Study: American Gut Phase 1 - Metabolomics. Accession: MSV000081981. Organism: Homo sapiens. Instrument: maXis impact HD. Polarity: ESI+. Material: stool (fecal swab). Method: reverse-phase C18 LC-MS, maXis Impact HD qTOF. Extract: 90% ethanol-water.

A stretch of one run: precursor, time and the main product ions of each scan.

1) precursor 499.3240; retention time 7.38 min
[89.0568,3] [95.0829,2] [109.0983,1] [133.0857,4] [171.1360,2] [179.9226,2] [196.0809,2] [239.2370,3] [261.2220,2] [265.2093,1] [283.2279,2] [283.2638,22] [301.2130,2] [317.3131,1] [319.2210,2] [329.2266,1] [374.2149,2] [381.3000,2] [395.2931,2] [407.8568,2] [419.2316,1] [491.2098,2] [492.3301,3] [493.0219,1] [496.3199,2] [497.3392,4] [499.3240,100]

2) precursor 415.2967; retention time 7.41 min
[85.0663,5] [87.0413,9] [89.0596,22] [102.0663,8] [131.0716,5] [133.0855,37] [150.0600,9] [166.0880,10] [193.1892,6] [221.1322,5] [222.1419,4] [235.2394,9] [237.1863,5] [239.2434,5] [265.0965,6] [270.9565,8] [278.2532,11] [283.2615,100] [284.2656,27] [285.1848,4] [355.2964,6] [373.1700,6] [395.2220,5] [412.7593,7] [413.3257,4]

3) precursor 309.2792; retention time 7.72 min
[83.0827,7] [84.0816,7] [95.0840,15] [164.8696,5] [309.2782,100]

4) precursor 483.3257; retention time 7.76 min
[117.0900,3] [164.1075,3] [179.1051,3] [199.0960,3] [199.1522,3] [233.2136,2] [303.3075,3] [309.2192,3] [313.2523,2] [320.6875,4] [382.9825,2] [438.1754,4] [475.7625,3] [480.0705,3] [480.9921,4] [481.3498,100] [483.3296,33]

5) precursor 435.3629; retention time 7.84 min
[98.9833,100] [116.9895,11] [127.1128,7] [153.1221,4] [197.0116,4] [209.1069,7] [214.9762,7] [267.0887,5] [267.1643,6] [283.2616,7] [376.3478,4] [379.1977,5] [415.3365,4] [418.2613,7]

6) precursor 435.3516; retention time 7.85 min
[98.9845,100] [119.0708,9] [198.0121,9] [200.9930,11] [214.9814,12] [267.0985,5] [267.1449,8] [283.2583,9] [284.2668,6] [313.3060,6] [351.8190,5] [433.2359,6] [433.2982,7]

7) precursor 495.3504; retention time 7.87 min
[89.0584,26] [133.0848,22] [171.1370,5] [177.1120,19] [178.1148,3] [199.1237,3] [199.1680,2] [221.1363,5] [227.2023,2] [265.1658,4] [267.2711,6] [298.2859,2] [311.2931,100] [312.2974,23] [313.3024,3]

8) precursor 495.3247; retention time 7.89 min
[89.0584,19] [102.0670,2] [131.0677,2] [133.0847,30] [134.0906,3] [146.0930,2] [155.1001,2] [177.1117,15] [199.1246,3] [221.1393,7] [267.2690,3] [311.2945,100] [312.2990,17] [313.3004,3] [495.3231,75]

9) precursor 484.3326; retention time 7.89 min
[89.0585,6] [95.0840,6] [97.1027,2] [102.0677,2] [115.1095,2] [133.0841,6] [163.1823,2] [171.1353,2] [199.1691,3] [227.1992,5] [267.2662,7] [311.2937,100] [312.2985,11] [313.2997,3] [327.2349,3] [333.1867,2] [481.3559,4]

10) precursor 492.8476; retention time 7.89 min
[89.0591,24] [95.0848,3] [117.0921,3] [123.1225,3] [127.1451,2] [131.0661,3] [133.0840,19] [171.1367,6] [177.1129,13] [210.1207,3] [221.1353,7] [239.1515,3] [265.1606,2] [267.2747,4] [283.2658,2] [297.2772,6] [311.2936,100] [312.2958,25] [313.2936,4] [351.7016,3] [362.2265,2] [365.2653,2] [433.3421,2]

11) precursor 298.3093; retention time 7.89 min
[83.0866,6] [84.0791,3] [102.0926,4] [109.1006,5] [179.1787,3] [201.1642,4] [251.1592,8] [254.2912,3] [256.1465,4] [256.2010,5] [256.2597,72] [256.3173,3] [257.2690,22] [298.3121,100]

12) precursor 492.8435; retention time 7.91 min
[89.0599,21] [95.0861,3] [102.0700,2] [109.1035,3] [133.0850,12] [155.0961,4] [175.0964,2] [177.1123,11] [267.2624,3] [311.2945,100] [312.2964,23]

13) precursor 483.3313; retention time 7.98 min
[81.0326,77] [85.1012,63] [89.0630,80] [123.1037,58] [175.1095,40] [177.1143,68] [185.1345,90] [262.0541,43] [267.2586,48] [288.0667,68] [311.2869,100] [311.3035,93] [375.9810,50] [397.2298,52] [420.1337,65] [454.0941,52] [463.4027,70] [480.5506,65] [481.2635,40] [481.3421,60]

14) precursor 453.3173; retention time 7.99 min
[133.0765,4] [146.9876,5] [155.1003,6] [219.9651,5] [255.2765,4] [267.2720,7] [274.0830,4] [311.2932,11] [312.2881,4] [313.2627,5] [313.3041,6] [347.1169,3] [387.7377,3] [419.3160,6] [451.8049,3] [453.3201,100]

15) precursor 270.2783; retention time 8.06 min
[123.1179,8] [193.1193,9] [235.0343,9] [252.2805,9] [270.2800,100]

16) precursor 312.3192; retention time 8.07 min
[75.0270,6] [81.0667,5] [85.1001,20] [89.0571,8] [89.0816,6] [95.0875,7] [98.0676,10] [113.8902,9] [116.1056,7] [167.1419,6] [209.9494,8] [223.2374,6] [240.2477,5] [270.2791,18] [286.9368,5] [310.2739,6] [310.3157,13] [312.3209,100]

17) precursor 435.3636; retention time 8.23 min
[98.9833,100] [117.0004,23] [180.9863,7] [181.9884,5] [182.9892,6] [183.2105,4] [213.1652,4] [214.0028,4] [215.0032,6] [229.0062,8] [283.2606,4] [311.3026,21] [312.2962,9] [373.1810,4] [375.0365,6] [410.2912,4] [417.4148,5] [433.2270,5] [433.2938,13]

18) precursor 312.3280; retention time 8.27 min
[83.0847,8] [85.0985,8] [97.1001,6] [138.0372,7] [153.0562,7] [155.1051,6] [186.2186,6] [270.2760,7] [277.2119,6] [284.1178,6] [310.3055,9] [312.3299,100]

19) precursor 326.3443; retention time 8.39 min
[113.0615,7] [117.0703,7] [131.0863,8] [150.1350,8] [184.8795,6] [191.1154,7] [217.8646,9] [221.1085,9] [246.9528,7] [284.2904,43] [285.1782,8] [285.2950,9] [324.2568,8] [324.3234,10] [326.3429,100]

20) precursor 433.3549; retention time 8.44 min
[98.9834,100] [116.9957,19] [143.1029,6] [151.0732,4] [164.0813,12] [165.0917,5] [165.1248,4] [167.0653,8] [168.0685,7] [178.9985,4] [187.1443,5] [191.1116,13] [197.0122,8] [202.9969,3] [214.9903,7] [228.9950,3] [231.0009,5] [248.0089,4] [263.1559,4] [267.0909,8] [268.1566,5] [281.0740,5] [283.0056,5] [325.3078,4] [338.3262,4] [347.2566,6] [364.1161,6] [431.3128,5]

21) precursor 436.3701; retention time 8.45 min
[85.1023,3] [98.9832,100] [116.9890,5] [179.0037,3] [211.9901,3] [228.9994,3] [242.1421,2] [267.1666,8] [281.1111,2] [283.0797,2] [299.0851,4] [299.1894,2] [320.1939,3] [350.2083,3] [421.3410,3] [434.2925,3]

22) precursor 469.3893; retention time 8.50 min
[89.0585,4] [123.1193,5] [137.0128,6] [140.1468,4] [155.1061,4] [191.0559,3] [193.0955,6] [204.1194,6] [408.2378,3] [420.1283,5] [450.2686,3] [451.4415,4] [463.2496,4] [466.3063,4] [466.3659,4] [466.4875,8] [467.2840,3] [467.3316,19] [467.4118,3] [469.3846,100]

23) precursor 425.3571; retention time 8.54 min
[86.0952,9] [117.0892,10] [166.0795,8] [181.1175,8] [191.1794,8] [193.1205,9] [222.2164,9] [233.1863,8] [253.1946,7] [257.1907,8] [283.1602,7] [311.3000,8] [339.3297,12] [379.2958,6] [394.1113,6] [402.8342,6] [423.2045,7] [425.3603,100]

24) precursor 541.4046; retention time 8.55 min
[117.0931,6] [119.0832,5] [175.1346,6] [199.1430,5] [213.0979,4] [233.1782,3] [256.2575,4] [281.2989,4] [282.2885,9] [283.3030,6] [284.2845,5] [312.2937,7] [319.2088,6] [322.2537,4] [342.2028,6] [406.3319,4] [468.9559,7] [471.3133,6] [476.3150,7] [496.2219,5] [510.3768,4] [515.3542,4] [522.4867,6] [538.3259,4] [538.5313,7] [539.4299,7] [539.5324,5] [541.4050,100]

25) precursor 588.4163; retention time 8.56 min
[117.0530,14] [117.0874,14] [124.0765,7] [127.0749,6] [143.8725,8] [163.1382,6] [175.1342,10] [177.1227,7] [200.1653,8] [227.2003,100] [228.2044,23] [229.1460,8] [247.9317,7] [255.2320,12] [286.9339,6] [309.2819,6] [310.3146,8] [311.2909,18] [339.3249,15] [548.8748,6] [558.0031,15] [584.8853,6] [585.3224,9] [585.4282,84] [585.4851,13] [585.5261,7] [586.0460,10] [586.4283,17]

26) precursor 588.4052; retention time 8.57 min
[81.0675,6] [89.0557,7] [117.0907,6] [133.0869,19] [159.1404,6] [161.1203,7] [175.1332,7] [183.1767,7] [185.1581,8] [213.0881,9] [227.2000,100] [228.2017,38] [230.2133,6] [231.1935,6] [233.1719,6] [268.2343,6] [271.2231,13] [345.3500,8] [366.2661,6] [451.7791,7] [466.1617,6] [495.4146,6] [558.0226,9] [567.4883,9] [585.4286,31] [586.0519,11] [586.3973,14] [586.4319,18]

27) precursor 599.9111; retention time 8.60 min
[87.0421,13] [97.0679,11] [102.0639,9] [117.0886,10] [121.0981,10] [144.0999,13] [147.0590,10] [157.1010,10] [161.0591,9] [164.0708,9] [170.1292,10] [186.1287,10] [188.1343,10] [197.0046,9] [199.1651,19] [215.1416,10] [227.2007,100] [228.2014,24] [229.2003,9] [234.1763,9] [255.2319,17] [258.1580,10] [273.2639,9] [287.1524,12] [417.2923,12] [421.0521,10] [597.4391,12] [598.3635,9]

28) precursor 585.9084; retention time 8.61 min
[86.0628,7] [89.0595,13] [101.0760,7] [115.1105,7] [117.0892,15] [134.0892,10] [171.1360,13] [177.1101,9] [184.1095,8] [225.9967,8] [227.2015,100] [255.2326,13] [271.2195,11] [291.1813,9] [323.2229,8] [371.2307,8] [389.7577,8] [465.3860,12] [525.3021,8] [558.0126,13] [567.4981,9] [568.5074,9] [569.5069,19] [576.7048,9] [582.9031,16] [583.3973,14] [583.4529,8] [585.9029,38]

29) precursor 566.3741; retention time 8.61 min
[86.0574,9] [89.0593,20] [99.0821,8] [101.0603,5] [109.0993,5] [117.0902,12] [121.0410,5] [133.0845,16] [144.1010,6] [147.1188,6] [175.1120,5] [175.1360,10] [227.1994,100] [228.2071,12] [256.2366,9] [275.2062,6] [282.2761,13] [283.1906,6] [283.2762,7] [284.2786,8] [310.3110,10] [311.3191,10] [325.3224,5] [327.3349,5] [360.2810,5] [447.3636,6] [564.3776,9] [566.3710,73]

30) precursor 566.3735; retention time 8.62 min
[93.0705,5] [108.0868,7] [118.1163,7] [157.1240,6] [165.0806,6] [175.1331,6] [177.1665,6] [183.1732,5] [188.1032,8] [199.1707,17] [227.2019,86] [228.2025,12] [229.9589,6] [255.2337,6] [282.2795,27] [283.2671,18] [309.1599,5] [310.3162,17] [311.1804,5] [311.3084,5] [312.3173,7] [327.3363,9] [547.3574,7] [551.4109,5] [563.3441,8] [564.3775,7] [564.5775,5] [566.3740,100]

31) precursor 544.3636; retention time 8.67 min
[89.0474,7] [97.1000,5] [117.0904,20] [118.9777,5] [133.0834,5] [137.1050,5] [177.1126,11] [179.1404,5] [186.1232,7] [199.1769,6] [227.1441,4] [227.1714,5] [227.2002,85] [228.1978,10] [229.2086,10] [276.1158,11] [302.1716,5] [311.2993,9] [322.3320,10] [353.1257,7] [372.3558,5] [393.2077,5] [487.4105,5] [528.4827,6] [541.3583,5] [541.4161,11] [541.8878,11] [544.3608,100]

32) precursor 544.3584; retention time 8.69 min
[85.1023,14] [89.0546,9] [100.0422,6] [109.1018,6] [117.0905,8] [133.0868,7] [139.0724,5] [183.1662,6] [199.1716,6] [215.1435,6] [227.1969,18] [229.1360,8] [255.2209,5] [303.2299,6] [312.3028,6] [323.7175,6] [334.2392,5] [458.3074,6] [487.3432,7] [515.7689,6] [529.5530,6] [541.5364,17] [542.3716,6] [544.3607,100]

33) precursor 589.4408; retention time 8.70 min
[86.0541,9] [87.0435,10] [99.0794,34] [115.0770,15] [115.1108,61] [117.0896,95] [125.0945,9] [173.1558,51] [174.1423,13] [175.1315,61] [177.1134,16] [191.1504,12] [199.1699,81] [200.1761,13] [203.1672,9] [227.1660,15] [227.2007,100] [228.2105,9] [232.1952,11] [233.1746,48] [255.2304,13] [276.2027,10] [291.2144,36] [310.3119,22] [349.2636,21] [357.1563,10] [483.3707,12] [587.4117,21]

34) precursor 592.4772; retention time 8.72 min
[87.0449,21] [115.1109,78] [117.0501,18] [117.0899,87] [144.1001,16] [166.1252,13] [170.0031,15] [171.1028,14] [171.1364,29] [173.1551,21] [174.1548,12] [175.1339,92] [197.1264,13] [199.1680,75] [200.1732,18] [204.1649,13] [227.1985,100] [228.2060,18] [233.1355,16] [255.2303,52] [310.3041,35] [311.3014,46] [327.3378,20] [429.2985,14] [577.4737,17] [589.4210,15] [590.3705,15] [592.4813,69]

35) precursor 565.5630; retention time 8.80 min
[87.0419,8] [99.0806,7] [101.0941,7] [115.0759,8] [128.1051,7] [173.1235,6] [173.9999,6] [191.1814,6] [193.1240,7] [226.1021,6] [227.1966,8] [233.1763,6] [253.1960,7] [273.1805,6] [282.2762,65] [283.2848,14] [299.3038,18] [300.3021,8] [309.3181,11] [310.3111,72] [311.3102,15] [327.3386,23] [328.3221,7] [444.2870,7] [520.9900,8] [561.3387,6] [563.3435,12] [565.5695,100]

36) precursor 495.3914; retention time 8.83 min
[85.0652,5] [85.1048,4] [98.9847,100] [99.0928,4] [135.0103,4] [152.1071,3] [161.0795,3] [171.1455,6] [203.1269,5] [205.0981,3] [221.8784,3] [233.1740,3] [243.2115,3] [257.1523,3] [267.1678,17] [319.8049,3] [342.0287,5] [391.2983,4] [392.2133,4] [429.0605,3] [435.3575,26] [436.3711,4] [457.3514,4] [465.3689,3] [475.3966,6] [483.3865,3] [493.2329,11] [493.3945,4]

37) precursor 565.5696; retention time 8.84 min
[81.0315,3] [101.0589,2] [108.0846,2] [117.0923,6] [175.1314,3] [227.2021,4] [232.1652,3] [233.1761,6] [281.2964,5] [282.2794,60] [283.2845,13] [287.1396,2] [299.3010,8] [300.3092,7] [301.3201,3] [309.3252,10] [310.3118,53] [311.3113,8] [327.3389,10] [328.3583,3] [331.2261,2] [380.2348,2] [431.3687,3] [461.1845,2] [562.3342,7] [563.3456,5] [563.3911,2] [565.5684,100]

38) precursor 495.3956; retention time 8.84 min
[80.9758,7] [87.0437,6] [98.9841,100] [99.0786,11] [133.0837,8] [157.1123,6] [157.1322,10] [183.1153,6] [185.0946,15] [212.2439,5] [225.2348,8] [226.1772,7] [267.1700,69] [268.1743,10] [277.2551,9] [283.1750,9] [327.2085,14] [435.3595,39] [436.3607,7] [451.2549,5] [457.3188,7] [457.3606,6] [465.3572,9] [480.1707,5] [492.5520,8] [493.2270,7] [493.5351,6] [493.5785,7]

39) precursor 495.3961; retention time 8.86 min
[83.0868,2] [87.0483,3] [98.9837,100] [116.9954,9] [182.9368,4] [219.1241,3] [221.8150,3] [227.2000,3] [229.0461,3] [243.8991,2] [254.9978,3] [267.1678,20] [268.1643,6] [292.2991,4] [361.0750,3] [376.1166,3] [435.3571,17] [435.9360,3] [436.3833,3] [437.3645,3] [457.3465,13] [459.8091,3] [475.3758,3] [481.2903,3] [492.4641,5] [493.2181,5] [493.4483,4] [493.5316,6]

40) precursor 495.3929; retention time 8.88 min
[83.0865,8] [85.0987,6] [97.0997,5] [98.9841,100] [99.9930,4] [113.1294,8] [203.1241,4] [208.2033,4] [213.1477,7] [267.1731,26] [340.8119,6] [363.3575,7] [435.3657,25] [436.3576,9] [437.2479,6] [451.1974,4] [457.2874,10] [458.3278,5] [458.8624,3] [459.2395,3] [475.4145,7] [492.7070,4] [493.3050,4] [493.3473,6] [493.5598,8]

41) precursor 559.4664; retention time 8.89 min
[81.0298,48] [99.0833,12] [115.0791,11] [115.1140,16] [117.0912,70] [118.0915,14] [124.0870,52] [125.0895,14] [133.1096,10] [148.0819,10] [186.1219,65] [202.0210,10] [214.1581,11] [225.0446,11] [233.1748,26] [248.1592,11] [282.2794,17] [284.2449,11] [291.2065,12] [292.2168,11] [340.2148,10] [360.7588,11] [447.3535,10] [496.4100,12] [541.4636,18] [557.4341,13] [557.4634,22] [559.4637,100]

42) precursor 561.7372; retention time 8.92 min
[83.8843,2] [117.0938,3] [124.0863,10] [134.1020,3] [147.1175,3] [173.1133,2] [175.1345,3] [197.9748,3] [216.1533,2] [233.1779,3] [240.1640,3] [262.1536,2] [267.1822,5] [273.1941,2] [281.2934,11] [282.2792,78] [283.2801,6] [299.3108,9] [309.3269,21] [310.3109,100] [311.3114,9] [327.3366,20] [439.3013,3] [457.2746,2] [558.7498,3] [558.9797,3] [559.3870,14] [559.4726,18]

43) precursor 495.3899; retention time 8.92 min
[98.9830,100] [99.0768,7] [113.1377,7] [116.9935,8] [120.9649,6] [158.1265,9] [169.2011,5] [265.1532,5] [267.1721,33] [268.1738,13] [269.2880,11] [285.1801,5] [325.2273,6] [420.3436,5] [431.4008,6] [435.3143,6] [435.3596,30] [436.3741,11] [457.3062,5] [457.3442,5] [458.3608,5] [493.2166,6] [493.2976,4] [493.5390,8]

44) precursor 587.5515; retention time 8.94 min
[81.0305,8] [87.0417,5] [101.0608,4] [137.1059,4] [145.0821,5] [168.9997,5] [184.0771,4] [189.1397,6] [226.1712,6] [233.1788,7] [255.2335,5] [281.2684,4] [309.2939,5] [311.3001,10] [336.9497,4] [367.2682,4] [372.2178,4] [413.2769,5] [444.7435,4] [511.0079,5] [553.3753,4] [573.4711,4] [584.4542,7] [585.2191,6] [585.3937,5] [585.4686,10] [586.0486,5] [587.5477,100]

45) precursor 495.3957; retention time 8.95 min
[85.0988,3] [89.0583,11] [98.9832,100] [116.9954,18] [130.0569,3] [133.0864,4] [165.1626,7] [171.0179,3] [201.1686,3] [205.1136,5] [267.1714,16] [268.1778,6] [295.0963,3] [298.2814,3] [421.3230,4] [433.8343,4] [435.3564,12] [436.3553,6] [457.1490,4] [457.3427,10] [458.3434,6] [473.2173,3] [475.4578,3] [478.4588,3] [492.3008,3] [493.2345,4] [493.3464,3] [493.5446,3]

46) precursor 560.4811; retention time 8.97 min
[117.0905,34] [124.0870,38] [149.1287,8] [175.1344,10] [177.1568,9] [187.1499,10] [195.1921,9] [205.2010,10] [215.1584,9] [225.1632,9] [225.9314,11] [233.1756,11] [235.1640,10] [253.2636,9] [255.2166,10] [279.2322,13] [281.2927,25] [282.2783,95] [309.3256,16] [310.3108,100] [327.3359,14] [351.2590,14] [389.2592,15] [401.2837,11] [426.3055,9] [504.3058,13] [515.3278,13] [541.4652,12]

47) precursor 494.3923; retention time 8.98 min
[89.0574,5] [95.0798,7] [97.0928,4] [98.9830,100] [99.1169,6] [100.9897,5] [112.1295,4] [116.9927,9] [133.0493,5] [138.1278,4] [177.1097,3] [229.1900,4] [235.1742,6] [242.2783,4] [267.1720,20] [287.2741,4] [373.1536,5] [435.3599,14] [436.3632,12] [457.3484,6] [475.3897,4] [491.1003,3]

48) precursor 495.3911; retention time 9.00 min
[98.9832,100] [116.9922,5] [144.0910,3] [207.1239,3] [259.2402,4] [267.1753,10] [268.1735,4] [269.1732,3] [270.3264,4] [327.2310,3] [333.1143,3] [378.1929,3] [435.3637,22] [436.3548,11] [453.3424,2] [454.3427,4] [457.3443,4] [475.3890,3] [493.3509,4] [493.5442,3]

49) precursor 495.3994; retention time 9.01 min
[80.9717,3] [98.9582,3] [98.9832,100] [99.0790,3] [116.9937,6] [125.0981,3] [145.0280,3] [180.0481,3] [187.0345,3] [239.1104,4] [250.8148,2] [255.2218,3] [256.2374,3] [267.1721,17] [268.1696,2] [271.3192,4] [273.2579,4] [289.1601,3] [298.2822,4] [324.8064,3] [327.1004,3] [381.1348,2] [414.4014,3] [435.3633,14] [455.3250,3] [457.3022,4] [457.3485,7] [493.2284,2]

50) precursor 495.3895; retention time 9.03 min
[84.9113,6] [93.0702,6] [98.9838,100] [100.9844,4] [107.0845,5] [116.9937,6] [155.0179,3] [169.1868,5] [173.0179,5] [190.9032,4] [229.0394,4] [267.1719,12] [268.1774,4] [269.3069,6] [289.1575,4] [435.3491,6] [436.3572,4] [446.4728,5] [457.3345,13] [478.4133,4] [479.3133,3] [493.5198,4]

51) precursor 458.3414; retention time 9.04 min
[137.0062,76] [149.0991,79] [169.0729,76] [214.1347,100] [284.9987,68] [289.1505,58] [347.2928,68] [445.2797,45] [456.3405,45]
